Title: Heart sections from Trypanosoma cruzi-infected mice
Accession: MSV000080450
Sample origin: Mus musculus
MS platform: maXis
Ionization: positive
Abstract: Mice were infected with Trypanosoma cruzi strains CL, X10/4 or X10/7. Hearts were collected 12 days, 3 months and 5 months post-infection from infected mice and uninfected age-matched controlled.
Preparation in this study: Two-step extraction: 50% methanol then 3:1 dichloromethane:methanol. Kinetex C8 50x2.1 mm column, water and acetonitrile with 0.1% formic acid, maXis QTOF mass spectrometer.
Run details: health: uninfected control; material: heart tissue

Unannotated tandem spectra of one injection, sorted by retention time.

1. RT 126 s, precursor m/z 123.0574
BEGIN PEAKS
78.0355/18
80.0522/79
88.9520/5
96.0510/11
123.0575/100
END PEAKS

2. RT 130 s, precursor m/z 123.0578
BEGIN PEAKS
78.0367/23
80.0523/70
96.0466/37
113.0004/4
123.0570/100
END PEAKS

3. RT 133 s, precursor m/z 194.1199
BEGIN PEAKS
79.0570/4
84.0828/33
97.0914/5
98.0676/3
107.0513/67
108.0508/3
114.9575/3
124.0776/5
135.0463/100
194.1188/29
END PEAKS

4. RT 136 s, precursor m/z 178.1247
BEGIN PEAKS
81.0392/7
91.0571/100
92.0609/11
97.0633/7
103.0554/7
119.0513/10
135.1067/7
141.0745/8
149.0349/7
178.1255/67
END PEAKS

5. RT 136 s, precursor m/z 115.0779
BEGIN PEAKS
79.0424/35
79.0564/100
97.0670/64
END PEAKS

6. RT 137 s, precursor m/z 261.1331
BEGIN PEAKS
79.0559/19
81.0362/14
83.0514/12
84.0470/11
84.0826/18
128.1056/12
137.0633/22
182.0869/14
192.0319/14
261.1310/100
END PEAKS

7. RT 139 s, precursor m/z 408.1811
BEGIN PEAKS
79.0573/10
84.0820/16
86.0993/71
98.9886/11
104.1098/36
109.0680/10
125.0022/59
184.0760/100
185.0748/8
408.1758/8
END PEAKS

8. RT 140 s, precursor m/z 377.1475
BEGIN PEAKS
84.0836/65
86.0990/51
91.0561/57
97.0678/71
110.0729/49
172.0864/69
198.0656/46
216.0760/50
243.0888/100
377.1507/60
END PEAKS

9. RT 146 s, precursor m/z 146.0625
BEGIN PEAKS
91.0567/79
117.0591/31
118.0677/100
119.0691/3
146.0627/13
END PEAKS

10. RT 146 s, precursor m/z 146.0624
BEGIN PEAKS
91.0565/82
117.0597/30
118.0676/100
146.0634/9
END PEAKS

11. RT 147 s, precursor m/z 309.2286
BEGIN PEAKS
79.0561/39
85.0295/100
92.0527/88
93.0725/38
95.0517/39
105.0462/39
105.0735/29
108.0464/83
156.0791/84
307.1522/50
END PEAKS

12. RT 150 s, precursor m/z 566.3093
BEGIN PEAKS
86.0989/26
97.0663/6
98.9871/7
104.1091/14
125.0009/32
156.0786/10
184.0756/100
185.0783/8
311.0865/9
566.3154/5
END PEAKS
